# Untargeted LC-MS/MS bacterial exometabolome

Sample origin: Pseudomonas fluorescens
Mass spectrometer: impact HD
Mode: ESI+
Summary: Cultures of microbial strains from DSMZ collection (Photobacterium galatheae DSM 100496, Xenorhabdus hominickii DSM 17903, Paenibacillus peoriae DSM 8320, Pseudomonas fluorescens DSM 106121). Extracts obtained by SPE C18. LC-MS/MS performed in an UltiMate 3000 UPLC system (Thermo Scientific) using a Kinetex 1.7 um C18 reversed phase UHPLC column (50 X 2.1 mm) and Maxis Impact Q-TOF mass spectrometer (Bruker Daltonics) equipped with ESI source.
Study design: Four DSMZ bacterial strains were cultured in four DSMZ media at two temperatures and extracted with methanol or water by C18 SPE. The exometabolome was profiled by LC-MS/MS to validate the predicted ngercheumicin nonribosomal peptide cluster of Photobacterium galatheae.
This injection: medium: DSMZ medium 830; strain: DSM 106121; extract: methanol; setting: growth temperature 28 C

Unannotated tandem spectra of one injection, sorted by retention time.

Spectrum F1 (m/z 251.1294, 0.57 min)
M/Z | Relative
70.014 | 2
80.997 | 3
82.004 | 6
83.012 | 7
86.049 | 4
92.999 | 4
95.015 | 5
98.016 | 4
110.029 | 100
111.032 | 3
125.032 | 7
166.030 | 7
167.086 | 11
178.104 | 28
179.106 | 3
190.106 | 2
194.101 | 2
195.085 | 37
223.131 | 7
234.100 | 4
251.129 | 18

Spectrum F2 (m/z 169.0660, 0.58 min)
M/Z | Relative
68.002 | 4
70.013 | 100
71.016 | 3
71.994 | 19
80.994 | 3
96.035 | 35
97.046 | 3
98.016 | 48
99.018 | 7
123.055 | 4
125.039 | 3
125.069 | 7
134.020 | 3
141.066 | 29
152.038 | 14
153.035 | 7
154.040 | 7
167.052 | 6
169.066 | 87

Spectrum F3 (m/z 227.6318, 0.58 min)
M/Z | Relative
70.014 | 100
83.997 | 23
84.033 | 44
86.049 | 74
98.015 | 10
110.028 | 16
116.031 | 10
125.032 | 17
126.015 | 14
127.048 | 15
129.063 | 34
130.048 | 56
147.078 | 79
155.085 | 8
169.064 | 36
171.082 | 10
181.067 | 41
183.084 | 24
209.065 | 19
209.102 | 31
211.121 | 22
212.119 | 8

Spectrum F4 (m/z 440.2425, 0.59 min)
M/Z | Relative
70.014 | 12
130.012 | 10
147.042 | 38
148.045 | 3
169.102 | 20
197.101 | 5
227.078 | 11
244.107 | 100
245.111 | 12
291.075 | 3

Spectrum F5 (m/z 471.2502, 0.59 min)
M/Z | Relative
70.013 | 26
86.050 | 10
101.028 | 10
115.046 | 27
129.065 | 11
181.067 | 11
183.120 | 31
198.097 | 33
211.119 | 21
226.057 | 13
226.095 | 99
227.043 | 36
243.087 | 46
244.072 | 45
244.108 | 18
245.074 | 10
261.100 | 36
339.190 | 9
341.133 | 36
358.160 | 100
359.162 | 25
471.251 | 29

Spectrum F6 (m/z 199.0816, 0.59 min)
M/Z | Relative
70.013 | 7
72.886 | 9
90.902 | 16
98.931 | 100
100.031 | 57
108.026 | 9
109.034 | 24
110.029 | 41
116.945 | 68
121.036 | 25
132.921 | 54
133.038 | 22
134.960 | 43
135.054 | 26
137.034 | 9
142.919 | 8
150.934 | 65
152.973 | 30
153.068 | 11
155.941 | 10
163.055 | 17
168.947 | 10

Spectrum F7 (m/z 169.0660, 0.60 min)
M/Z | Relative
69.000 | 3
70.014 | 100
71.017 | 3
71.994 | 22
82.019 | 3
96.036 | 28
98.015 | 41
99.016 | 4
108.039 | 2
120.977 | 3
124.037 | 6
125.070 | 3
126.051 | 3
133.039 | 3
137.026 | 2
141.065 | 20
152.038 | 5
153.030 | 5
154.041 | 5
167.050 | 4
169.065 | 55

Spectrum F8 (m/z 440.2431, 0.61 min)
M/Z | Relative
70.014 | 13
130.012 | 11
147.042 | 43
169.103 | 21
170.105 | 2
197.102 | 5
227.079 | 9
244.107 | 100
245.110 | 12

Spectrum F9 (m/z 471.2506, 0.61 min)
M/Z | Relative
70.013 | 21
86.049 | 8
101.027 | 11
115.046 | 21
129.063 | 7
133.024 | 12
183.120 | 21
198.096 | 32
211.118 | 22
226.060 | 10
226.095 | 81
227.043 | 22
227.097 | 10
243.087 | 39
244.072 | 37
244.107 | 11
245.075 | 11
261.098 | 29
341.133 | 32
358.161 | 100
359.162 | 19
471.252 | 26

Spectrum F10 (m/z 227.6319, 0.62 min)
M/Z | Relative
70.013 | 100
71.017 | 11
72.029 | 13
83.997 | 16
84.033 | 61
86.049 | 84
98.015 | 18
101.063 | 11
104.991 | 10
110.030 | 10
125.034 | 13
129.064 | 37
130.048 | 50
138.055 | 11
147.078 | 99
153.033 | 8
169.067 | 38
175.087 | 10
181.067 | 50
183.083 | 63
209.065 | 25
209.102 | 27

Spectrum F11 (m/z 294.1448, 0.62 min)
M/Z | Relative
70.014 | 29
83.997 | 27
84.033 | 31
86.013 | 85
86.049 | 79
102.012 | 24
110.029 | 37
116.029 | 41
129.064 | 48
136.039 | 100
141.030 | 27
143.046 | 52
158.060 | 49
159.044 | 52
171.046 | 64
175.088 | 99
187.043 | 24
209.956 | 25
247.084 | 24
251.056 | 29
269.105 | 30
275.123 | 22

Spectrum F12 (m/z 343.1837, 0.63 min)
M/Z | Relative
70.013 | 46
83.998 | 9
84.033 | 18
86.049 | 16
98.930 | 10
102.012 | 9
104.991 | 12
110.029 | 21
127.047 | 34
129.064 | 34
133.023 | 16
141.064 | 9
155.049 | 26
156.042 | 8
163.041 | 13
169.067 | 9
181.067 | 15
213.061 | 36
230.090 | 100
231.092 | 8
244.143 | 17
301.031 | 9

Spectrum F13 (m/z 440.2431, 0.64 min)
M/Z | Relative
70.014 | 14
130.012 | 9
147.041 | 46
148.045 | 3
169.102 | 24
197.101 | 4
227.079 | 10
244.107 | 100
245.110 | 12
246.113 | 2

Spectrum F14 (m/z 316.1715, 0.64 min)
M/Z | Relative
70.013 | 32
74.009 | 6
83.995 | 3
84.034 | 4
86.051 | 4
98.014 | 2
98.929 | 2
104.990 | 12
110.030 | 7
116.944 | 3
129.064 | 9
136.040 | 5
149.026 | 21
153.067 | 8
169.102 | 8
171.081 | 12
172.088 | 2
175.090 | 2
199.079 | 4
215.115 | 100
216.116 | 10
261.105 | 3

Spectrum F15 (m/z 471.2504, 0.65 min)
M/Z | Relative
70.014 | 24
86.049 | 8
101.026 | 8
115.046 | 27
133.024 | 9
181.071 | 6
183.119 | 24
198.096 | 29
211.118 | 20
226.059 | 10
226.094 | 95
227.042 | 28
227.097 | 18
243.087 | 51
244.072 | 36
261.099 | 38
321.181 | 8
339.189 | 10
341.132 | 38
358.160 | 100
359.163 | 24
471.252 | 27

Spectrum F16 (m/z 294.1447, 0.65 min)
M/Z | Relative
70.015 | 16
83.996 | 25
86.013 | 88
86.049 | 57
110.029 | 16
115.046 | 18
116.031 | 28
129.063 | 25
130.060 | 21
136.039 | 33
141.030 | 17
143.046 | 56
150.936 | 19
156.044 | 14
158.059 | 42
159.043 | 32
171.045 | 44
175.088 | 100
176.091 | 16
187.043 | 22
227.078 | 15
269.105 | 24

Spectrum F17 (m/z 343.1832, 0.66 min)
M/Z | Relative
70.014 | 38
83.995 | 8
84.034 | 11
86.049 | 19
102.011 | 6
104.990 | 9
110.029 | 13
115.045 | 7
127.048 | 26
129.064 | 35
130.049 | 6
133.023 | 18
155.048 | 17
167.053 | 8
169.102 | 7
175.087 | 8
181.068 | 9
213.062 | 28
230.090 | 100
244.145 | 14
283.150 | 6
301.052 | 8

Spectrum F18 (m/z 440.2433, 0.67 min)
M/Z | Relative
70.014 | 14
130.012 | 8
147.042 | 50
148.044 | 4
169.102 | 23
170.106 | 3
197.101 | 4
198.096 | 2
227.079 | 10
244.108 | 100
245.111 | 12

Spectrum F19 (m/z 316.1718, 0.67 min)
M/Z | Relative
70.014 | 34
74.010 | 7
84.032 | 5
98.932 | 3
104.990 | 10
110.029 | 5
116.945 | 2
127.048 | 3
129.064 | 8
136.040 | 5
149.025 | 25
150.029 | 3
153.070 | 8
155.049 | 3
169.103 | 7
171.081 | 17
194.971 | 2
199.080 | 5
203.078 | 3
215.114 | 100
216.118 | 11
316.172 | 3

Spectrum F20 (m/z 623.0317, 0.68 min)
M/Z | Relative
289.925 | 5
331.940 | 6
351.945 | 6
393.960 | 12
413.968 | 9
415.964 | 12
455.980 | 13
457.976 | 5
475.990 | 16
477.983 | 28
540.003 | 77
541.006 | 7
558.014 | 29
559.015 | 4
623.032 | 100

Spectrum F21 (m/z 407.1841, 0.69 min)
M/Z | Relative
70.014 | 13
83.996 | 4
84.032 | 3
110.031 | 6
122.031 | 3
129.063 | 4
130.012 | 22
136.039 | 58
137.042 | 4
147.009 | 3
147.041 | 55
148.045 | 3
155.048 | 5
175.087 | 3
194.973 | 3
209.068 | 3
227.079 | 11
233.104 | 9
244.108 | 100
245.110 | 8
261.104 | 4
407.186 | 6

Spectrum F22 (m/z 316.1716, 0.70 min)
M/Z | Relative
70.014 | 38
71.017 | 3
74.010 | 7
84.032 | 4
86.051 | 3
98.931 | 4
104.990 | 10
110.029 | 3
127.048 | 4
129.063 | 7
130.011 | 3
136.040 | 8
149.025 | 28
153.069 | 10
169.104 | 7
171.082 | 16
181.069 | 3
199.083 | 5
203.076 | 6
215.114 | 100
216.117 | 10
303.051 | 3

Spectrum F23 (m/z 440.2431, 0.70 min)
M/Z | Relative
70.014 | 10
130.011 | 10
136.040 | 3
147.041 | 43
148.043 | 4
169.102 | 27
170.105 | 3
197.102 | 5
198.097 | 2
227.080 | 9
244.108 | 100
245.111 | 12
280.100 | 4

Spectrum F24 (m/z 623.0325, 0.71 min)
M/Z | Relative
331.939 | 7
351.947 | 6
353.942 | 4
393.960 | 15
413.967 | 9
415.965 | 10
455.981 | 13
457.979 | 4
475.988 | 18
477.984 | 28
478.982 | 4
540.003 | 78
541.004 | 8
558.015 | 28
623.032 | 100

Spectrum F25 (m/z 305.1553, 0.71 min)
M/Z | Relative
70.014 | 12
84.034 | 33
86.050 | 11
87.992 | 13
110.030 | 100
116.029 | 31
129.064 | 54
152.022 | 14
166.029 | 23
195.085 | 15
209.068 | 11
223.132 | 12
224.152 | 13
227.089 | 13
234.100 | 17
235.098 | 14
245.084 | 9
251.128 | 22
253.108 | 10
263.079 | 16
281.090 | 11
303.098 | 19

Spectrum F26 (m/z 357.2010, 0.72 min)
M/Z | Relative
70.013 | 19
84.033 | 9
86.050 | 7
129.065 | 16
130.012 | 28
130.048 | 5
141.066 | 21
147.041 | 60
169.067 | 7
183.120 | 6
211.082 | 12
227.078 | 10
244.108 | 100
245.113 | 7
257.061 | 6
263.070 | 8
275.072 | 12
277.054 | 7
293.087 | 15
303.047 | 12
317.089 | 8
357.198 | 6

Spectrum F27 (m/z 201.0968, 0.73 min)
M/Z | Relative
59.991 | 3
70.013 | 5
84.033 | 5
84.993 | 3
86.049 | 22
93.000 | 3
98.931 | 100
99.935 | 4
100.962 | 2
110.028 | 4
114.053 | 2
116.946 | 51
126.052 | 6
128.071 | 4
134.960 | 44
152.937 | 3
152.974 | 21
153.070 | 3
155.082 | 3
156.996 | 3
173.098 | 3
176.948 | 3

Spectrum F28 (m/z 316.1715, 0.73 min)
M/Z | Relative
70.013 | 38
74.010 | 5
86.048 | 8
98.931 | 7
104.991 | 19
110.030 | 10
116.945 | 4
127.049 | 4
129.064 | 15
136.038 | 9
149.025 | 54
150.028 | 5
153.069 | 12
169.103 | 9
171.082 | 19
194.972 | 5
199.080 | 7
203.076 | 14
215.114 | 100
216.117 | 8
243.021 | 6
292.970 | 5

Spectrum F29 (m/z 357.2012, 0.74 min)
M/Z | Relative
70.013 | 18
84.033 | 12
86.049 | 10
110.028 | 6
129.065 | 15
130.011 | 27
130.048 | 6
141.067 | 25
147.042 | 59
148.044 | 4
169.066 | 8
183.120 | 7
211.083 | 14
227.079 | 13
244.107 | 100
245.111 | 7
275.074 | 10
293.085 | 17
303.046 | 12
305.085 | 5
317.085 | 9
357.201 | 9

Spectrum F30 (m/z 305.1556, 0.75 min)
M/Z | Relative
70.014 | 17
84.033 | 34
87.993 | 11
110.030 | 100
116.030 | 41
129.064 | 78
136.037 | 11
166.030 | 31
167.085 | 11
176.090 | 14
195.086 | 25
209.065 | 13
223.131 | 16
224.152 | 15
227.093 | 16
234.102 | 21
235.099 | 20
244.109 | 11
245.087 | 17
251.129 | 35
263.077 | 30
303.098 | 26
